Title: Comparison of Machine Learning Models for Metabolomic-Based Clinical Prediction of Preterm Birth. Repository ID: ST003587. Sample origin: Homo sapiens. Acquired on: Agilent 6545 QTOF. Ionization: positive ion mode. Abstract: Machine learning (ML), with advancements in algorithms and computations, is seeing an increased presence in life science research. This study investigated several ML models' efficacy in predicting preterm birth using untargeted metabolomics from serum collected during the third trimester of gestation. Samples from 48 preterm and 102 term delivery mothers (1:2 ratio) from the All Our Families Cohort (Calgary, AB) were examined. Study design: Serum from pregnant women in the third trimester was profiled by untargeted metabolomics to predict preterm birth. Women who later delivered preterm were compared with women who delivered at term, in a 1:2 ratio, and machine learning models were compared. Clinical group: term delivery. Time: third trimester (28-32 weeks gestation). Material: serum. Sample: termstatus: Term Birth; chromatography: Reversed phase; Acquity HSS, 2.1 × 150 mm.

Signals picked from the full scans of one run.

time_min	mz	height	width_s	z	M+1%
3.81	237.110	4.8e2	7	-	-
3.81	617.313	1.1e3	8	1	32
3.81	556.308	1.0e3	8	-	-
3.81	432.209	7.2e2	3	-	-
3.82	171.113	1.9e3	3	-	-
3.82	283.114	1.2e3	21	-	-
3.82	448.240	1.2e3	10	-	-
3.82	388.183	6.7e2	6	-	-
3.82	410.227	6.1e2	3	-	-
3.82	271.115	2.4e3	5	-	-
3.82	178.084	1.7e3	4	-	-
3.82	464.235	8.6e2	3	2	41
3.82	122.054	7.5e2	6	-	-
3.82	151.076	6.1e2	4	-	-
3.82	231.060	5.6e2	4	-	-
3.83	102.091	1.8e3	3	-	-
3.83	142.976	9.2e2	52	-	-
3.83	293.146	4.9e2	3	-	-
3.83	315.147	1.0e3	4	3	38
3.83	206.084	6.9e2	4	-	-
3.83	139.075	6.2e2	9	-	-
3.83	248.127	6.1e2	3	-	-
3.83	111.080	5.6e2	6	-	-
3.84	160.169	9.5e2	4	-	-
3.84	295.129	7.5e2	4	-	-
3.85	243.083	2.1e3	6	-	-
3.85	188.070	1.8e3	4	-	-
3.85	239.088	1.6e3	8	-	-
3.85	174.149	7.0e2	3	-	-
3.85	97.065	5.0e2	13	-	-
3.85	269.126	3.1e3	3	-	-
3.85	483.256	2.5e3	14	-	-
3.85	520.261	5.7e2	5	-	-
3.86	505.300	1.7e3	11	1	31
3.86	294.132	9.9e2	5	-	-
3.86	291.131	7.2e2	5	-	-
3.86	361.172	6.2e2	3	-	-
3.86	225.073	3.3e3	11	1	13
3.86	193.084	2.2e3	7	-	-
3.86	307.128	1.2e3	7	-	-
3.86	270.130	1.1e3	4	-	-
3.86	490.250	9.4e2	3	-	-
3.86	575.302	4.8e2	7	-	-
3.87	212.097	7.6e2	5	-	-
3.87	168.019	5.6e2	4	-	-
3.87	215.089	2.4e3	4	-	-
3.87	185.115	1.8e3	3	-	-
3.87	524.282	5.9e2	4	-	-
3.88	285.130	3.3e3	6	1	12
3.88	202.180	4.8e2	3	-	-
3.88	195.099	3.0e3	4	-	-
3.88	101.949	1.4e3	127	-	-
3.88	375.057	5.5e2	3	-	-
3.89	257.135	1.3e3	4	-	-
3.89	196.095	2.6e3	3	-	-
3.89	138.091	1.1e3	3	-	-
3.89	125.541	5.8e2	6	-	-
3.89	250.083	5.1e2	6	-	-
3.90	236.115	1.2e3	6	-	-
3.90	171.065	7.8e2	6	-	-
3.90	191.044	7.6e2	2	-	-
3.91	193.047	2.4e3	5	-	-
3.91	484.260	6.2e2	17	-	-
3.91	233.126	2.4e3	4	-	-
3.91	258.206	1.3e3	3	-	-
3.91	529.293	1.1e3	17	-	-
3.92	199.058	3.0e3	3	-	-
3.92	330.178	1.9e3	3	1	17
3.92	194.080	5.3e2	7	-	-
3.92	243.120	3.1e3	9	1	12
3.92	179.128	1.7e3	3	-	-
3.92	208.094	1.4e3	4	-	-
3.93	125.107	9.3e2	4	-	-
3.93	88.039	6.9e2	3	-	-
3.93	225.159	5.8e2	5	-	-
3.93	246.169	2.6e3	4	1	13
3.93	144.102	1.8e3	3	-	-
3.93	521.295	1.0e3	9	-	-
3.94	122.097	2.9e3	5	-	-
3.94	289.125	2.6e3	3	1	13
3.94	191.031	9.2e2	4	-	-
3.94	445.230	7.1e2	3	-	-
3.94	125.060	2.7e3	3	-	-
3.94	195.063	1.3e3	8	-	-
3.94	147.040	1.2e3	3	-	-
3.94	280.124	5.9e2	10	-	-
3.94	247.078	4.9e2	4	-	-
3.95	194.117	1.1e3	4	-	-
3.95	142.122	5.8e2	4	-	-
3.96	160.133	1.2e3	3	-	-
3.96	255.169	1.0e3	3	-	-
3.96	170.081	8.6e2	3	-	-
3.96	124.076	5.3e2	4	-	-
3.96	192.063	2.8e3	3	-	-
3.96	176.068	1.5e3	3	-	-
3.96	263.074	9.7e2	4	-	-
3.96	344.227	8.6e2	3	-	-
3.96	101.020	8.2e2	3	-	-
3.96	345.177	6.3e2	3	-	-
3.97	404.214	3.1e3	7	1	18
3.97	257.099	1.7e3	8	-	-
3.97	163.039	1.4e3	3	-	-
3.97	303.132	8.0e2	4	-	-
3.97	343.030	5.5e2	3	-	-
3.97	211.058	1.5e3	5	-	-
3.97	499.251	9.1e2	4	-	-
3.97	320.124	5.2e2	4	-	-
3.97	105.033	5.1e2	4	-	-
3.98	589.319	2.5e3	16	1	26
3.98	631.330	5.6e2	14	-	-
3.98	183.063	2.2e3	4	-	-
3.98	183.101	2.0e3	8	-	-
3.98	654.346	1.6e3	5	1	25
3.99	543.277	1.1e3	12	1	29
3.99	764.430	1.3e3	6	-	-
3.99	360.191	7.1e2	7	-	-
3.99	427.229	5.3e2	7	-	-
4.00	189.014	1.2e3	3	-	-
4.00	501.266	7.4e2	20	-	-
4.00	222.110	5.0e2	5	-	-
4.01	175.034	2.7e3	8	-	-
4.01	388.219	2.0e3	4	1	21
4.01	386.203	1.8e3	12	-	-
4.01	151.073	1.3e3	4	-	-
4.01	226.106	5.6e2	8	-	-
4.01	559.308	1.8e3	17	-	-
4.01	158.118	7.9e2	6	-	-
4.01	181.103	7.6e2	6	-	-
4.01	335.156	4.8e2	2	-	-
4.02	179.068	3.3e3	4	1	10
4.02	263.052	6.6e2	3	-	-
4.02	192.099	5.9e2	13	-	-
4.02	363.161	1.1e3	3	-	-
4.02	305.148	8.5e2	4	-	-
4.02	204.159	7.6e2	4	-	-
4.02	97.065	6.5e2	8	-	-
4.02	174.185	5.2e2	3	-	-
4.03	255.119	3.3e3	9	-	-
4.03	728.382	1.3e3	7	1	40
4.03	198.110	9.3e2	6	-	-
4.03	253.104	1.1e3	5	-	-
4.03	287.145	6.1e2	3	-	-
4.03	223.153	5.0e2	7	-	-
4.03	603.334	4.9e2	27	-	-
4.04	700.387	2.1e3	25	-	-
4.04	196.058	1.2e3	4	-	-
4.05	189.050	1.3e3	3	-	-
4.05	112.533	5.9e2	3	-	-
4.05	444.245	5.3e2	23	-	-
4.05	281.134	5.2e2	21	-	-
4.05	536.270	4.8e2	2	-	-
4.05	667.376	9.8e2	13	-	-
4.05	183.033	5.7e2	3	-	-
4.05	251.088	5.6e2	7	-	-
4.05	303.140	5.3e2	5	-	-
4.05	212.097	5.2e2	11	-	-
4.06	213.073	8.0e2	3	-	-
4.07	196.098	1.1e3	5	-	-
4.07	524.282	1.4e3	7	1	41
4.07	169.085	9.0e2	4	-	-
4.07	463.289	8.0e2	3	-	-
4.08	199.052	7.4e2	3	-	-
4.08	100.076	1.7e3	10	-	-
4.08	165.048	1.5e3	5	-	-
4.08	95.086	7.1e2	10	-	-
4.09	211.057	1.1e3	4	-	-
4.09	616.368	1.0e3	12	1	42
4.09	366.237	3.4e3	3	1	20
4.09	557.294	6.5e2	35	-	-
4.10	542.300	1.6e3	19	-	-
4.10	128.107	1.1e3	3	-	-
4.10	275.080	9.9e2	5	-	-
4.10	235.070	7.9e2	4	-	-
4.10	115.041	7.0e2	6	-	-
4.10	449.243	5.0e2	11	-	-
4.10	361.182	8.3e2	4	-	-
4.10	214.179	7.7e2	3	-	-
4.10	701.390	7.2e2	24	-	-
4.10	308.688	6.3e2	12	-	-
4.10	414.199	5.7e2	4	-	-
4.11	160.037	7.7e2	3	-	-
4.11	316.686	6.3e2	5	-	-
4.12	594.324	1.7e3	16	-	-
4.12	138.055	9.6e2	3	-	-
4.12	640.361	1.9e3	10	1	21
4.12	317.206	1.6e3	3	-	-
4.12	441.246	1.5e3	7	-	-
4.12	264.125	1.0e3	4	-	-
4.12	335.658	7.1e2	4	-	-
4.12	402.198	5.3e2	5	-	-
4.13	612.334	8.1e2	21	-	-
4.13	243.083	9.0e2	4	-	-
4.13	255.083	8.1e2	6	-	-
4.13	595.327	5.6e2	21	-	-
4.14	95.049	8.9e2	3	-	-
4.14	227.125	5.9e2	7	-	-
4.14	129.091	5.9e2	5	-	-
4.14	472.241	5.4e2	7	-	-
4.14	254.136	7.2e2	3	-	-
4.14	632.363	7.0e2	6	-	-
4.14	141.091	6.5e2	7	-	-
4.15	251.124	1.5e3	4	-	-
4.15	186.068	9.4e2	3	-	-
4.15	202.084	6.5e2	4	-	-
4.15	163.073	2.7e3	3	-	-
4.15	205.084	1.1e3	4	-	-
4.15	307.162	8.4e2	8	-	-
4.15	177.100	6.1e2	4	-	-
4.16	201.109	1.1e3	4	-	-
4.16	601.319	7.7e2	12	1	47
4.17	245.185	2.9e3	3	1	13
4.17	263.138	1.1e3	3	-	-
4.17	446.226	6.7e2	7	-	-
4.17	322.211	4.8e2	5	-	-
4.17	185.079	2.3e3	4	-	-
4.17	221.128	8.2e2	3	-	-
4.17	202.596	6.9e2	4	-	-
4.17	398.204	6.0e2	12	-	-
4.18	753.449	1.3e3	3	1	42
4.18	152.036	6.8e2	4	-	-
4.18	253.154	5.8e2	3	-	-
4.18	213.073	2.2e3	3	-	-
4.18	149.023	9.5e2	4	-	-
4.18	509.272	8.3e2	18	-	-
4.18	305.147	6.2e2	3	-	-
4.19	180.065	2.4e3	4	-	-
4.19	839.450	1.1e3	13	-	-
4.19	223.060	1.0e3	4	-	-
4.19	165.051	5.8e2	3	-	-
4.19	155.013	4.9e2	3	-	-
4.19	626.351	3.6e3	20	1	30
4.19	160.133	1.9e3	3	-	-
4.19	202.047	1.5e3	3	-	-
4.19	550.259	7.6e2	3	2	66
4.19	140.012	7.1e2	3	-	-
4.20	333.149	2.0e3	4	1	16
4.20	372.497	9.7e2	4	3	55
4.20	218.063	9.3e2	3	-	-
4.20	224.029	8.9e2	4	-	-
4.20	207.099	8.6e2	5	-	-
4.20	114.128	7.2e2	3	-	-
4.20	197.115	1.1e3	5	-	-
4.20	291.167	1.1e3	6	-	-
4.21	345.178	5.6e2	5	-	-
4.22	116.550	5.1e2	5	-	-
4.23	193.143	1.5e3	6	-	-
4.23	364.222	1.0e3	15	2	48
4.23	407.187	7.3e2	3	-	-
4.23	136.562	4.8e2	5	-	-
4.23	235.094	1.3e3	8	-	-
4.23	727.436	5.9e2	11	-	-
4.24	269.135	2.9e3	3	1	17
4.24	778.445	8.2e2	12	-	-
4.24	362.240	5.1e2	3	-	-
4.24	498.275	4.8e2	26	-	-
4.24	415.512	3.5e3	3	3	55
4.24	311.885	2.0e3	3	2	26
4.24	513.302	8.7e2	3	-	-
4.24	610.319	8.5e2	6	1	40
4.24	294.085	8.2e2	6	-	-
4.24	217.099	7.6e2	4	-	-
4.24	797.440	7.2e2	6	1	45
4.24	116.107	6.4e2	4	-	-
4.24	538.299	5.9e2	6	-	-
4.24	840.453	5.0e2	18	-	-
4.25	811.455	3.3e3	11	1	39
4.25	625.771	1.1e3	3	2	53
4.25	312.136	1.1e3	3	-	-
4.25	622.762	1.1e3	4	2	77
4.25	287.144	9.6e2	6	-	-
4.25	361.151	8.1e2	5	-	-
4.25	659.360	7.0e2	4	-	-
4.25	742.398	6.7e2	11	-	-
4.25	420.835	5.0e2	3	-	-
4.25	670.376	2.7e3	13	1	32
4.25	402.862	1.6e3	3	3	73
4.25	521.748	1.3e3	3	2	48
4.25	714.401	7.1e2	14	-	-
4.26	635.351	1.9e3	6	1	41
4.26	353.490	1.5e3	3	3	61
4.26	529.731	4.9e2	3	-	-
4.26	686.807	2.8e3	3	2	58
4.26	463.529	2.7e3	3	3	63
4.26	950.517	1.2e3	9	1	48
4.26	694.789	8.2e2	3	2	78
4.26	421.870	6.7e2	4	3	78
4.26	889.513	6.6e2	10	-	-
4.26	987.560	6.6e2	28	-	-
4.26	697.797	5.9e2	4	2	105
4.26	253.141	5.5e2	4	-	-
4.26	908.507	5.2e2	14	-	-
4.26	235.070	4.9e2	4	-	-
4.27	450.880	1.9e3	3	3	65
4.27	765.417	1.7e3	9	1	41
4.27	643.291	1.1e3	3	2	66
4.27	668.361	1.0e3	10	1	46
4.27	723.403	9.7e2	14	1	47
4.27	207.063	8.5e2	12	-	-
4.28	705.392	1.9e3	11	1	36
4.28	348.150	1.1e3	4	-	-
4.28	434.519	1.1e3	4	3	79
4.28	326.141	8.2e2	4	-	-
4.28	230.108	7.6e2	6	-	-
4.28	223.144	3.3e3	4	1	15
4.28	347.899	1.8e3	4	2	34
4.28	203.138	1.3e3	4	-	-
4.28	769.434	7.6e2	10	1	54
4.28	175.073	6.7e2	3	-	-
4.28	326.392	4.7e2	3	-	-
4.29	169.085	9.7e2	6	-	-
4.29	768.847	9.2e2	4	2	79
4.29	177.052	1.7e3	4	-	-
4.29	208.095	1.4e3	3	-	-
4.29	152.070	8.7e2	4	-	-
4.29	319.169	7.9e2	4	-	-
4.29	555.312	7.0e2	20	-	-
4.29	186.149	5.4e2	3	-	-
4.29	402.198	5.0e2	12	-	-
4.30	273.130	2.2e3	3	-	-
4.30	497.272	1.7e3	21	-	-
4.30	194.115	9.7e2	4	-	-
4.30	372.220	8.1e2	11	-	-
4.31	175.034	3.1e3	7	-	-
4.31	737.419	2.8e3	23	-	-
4.31	234.110	2.5e3	3	-	-
4.31	135.081	5.8e2	3	-	-
4.31	391.192	5.1e2	9	-	-
4.31	215.023	5.0e2	4	-	-
4.31	267.120	1.8e3	9	1	22
4.31	853.465	5.7e2	14	-	-
4.31	441.738	5.0e2	14	-	-
4.32	552.314	1.6e3	5	-	-
4.32	271.115	1.1e3	6	-	-
4.32	134.059	7.0e2	3	-	-
4.32	432.279	6.9e2	3	-	-
4.32	574.356	5.9e2	5	-	-
4.32	513.268	5.8e2	17	-	-
4.33	862.495	1.8e3	13	-	-
4.33	923.526	1.2e3	14	-	-
4.33	712.387	9.1e2	11	1	43
4.33	170.096	6.1e2	5	-	-
4.33	430.747	5.9e2	10	2	48
4.33	254.136	2.7e3	4	1	12
4.33	202.180	2.5e3	3	-	-
4.33	738.421	1.1e3	22	1	31
4.33	456.253	5.9e2	4	-	-
4.34	418.229	7.8e2	14	-	-
4.34	158.118	4.8e2	4	-	-
4.34	197.078	3.0e3	4	-	-
4.34	386.203	1.5e3	3	-	-
4.34	179.068	1.0e3	6	-	-
4.34	766.301	6.1e2	3	2	76
4.35	922.524	2.7e3	3	-	-
4.35	781.444	2.5e3	15	1	33
4.35	376.906	2.4e3	4	-	-
4.35	214.105	1.5e3	3	-	-
4.35	755.311	1.3e3	4	2	81
4.35	779.431	7.9e2	23	1	51
4.35	834.471	6.2e2	16	-	-
4.35	376.656	3.4e3	4	2	32
4.35	752.303	1.9e3	3	2	66
4.35	876.486	1.3e3	14	1	47
4.35	496.549	8.6e2	3	3	67
4.35	136.075	8.0e2	7	-	-
4.35	763.294	7.4e2	3	2	73
4.35	620.340	7.3e2	17	-	-
4.35	514.520	5.8e2	3	3	69
4.36	507.195	7.6e2	3	-	-
4.36	764.436	1.8e3	20	-	-
4.36	400.219	1.4e3	13	1	27
4.36	247.141	8.2e2	3	-	-
4.36	583.310	6.3e2	8	1	56
4.36	560.311	6.3e2	22	-	-
4.36	189.050	5.8e2	4	-	-
4.37	545.270	5.7e2	2	-	-
4.38	114.091	1.4e3	4	-	-
4.38	825.468	6.2e2	16	-	-
4.38	217.101	5.3e2	7	-	-
4.38	167.067	5.1e2	5	-	-
4.38	120.055	1.1e3	3	-	-
4.38	333.151	6.5e2	3	-	-
4.38	248.126	5.9e2	3	-	-
4.38	823.455	5.7e2	17	1	57
4.38	449.736	5.1e2	10	-	-
4.39	213.109	3.4e3	4	-	-
4.39	303.140	2.7e3	7	-	-
4.39	166.122	1.2e3	4	-	-
4.39	419.756	1.2e3	12	2	51
4.39	173.108	9.0e2	5	-	-
4.39	161.058	7.1e2	4	-	-
4.39	238.107	6.1e2	9	-	-
4.40	451.214	5.2e2	2	-	-
4.40	239.088	2.3e3	18	-	-
4.40	235.070	1.4e3	3	-	-
4.40	506.277	1.0e3	13	-	-
4.40	721.389	6.3e2	7	1	48
4.40	817.462	5.2e2	15	-	-
4.41	377.175	9.1e2	4	-	-
4.41	478.309	8.2e2	10	-	-
4.41	438.741	5.2e2	7	-	-
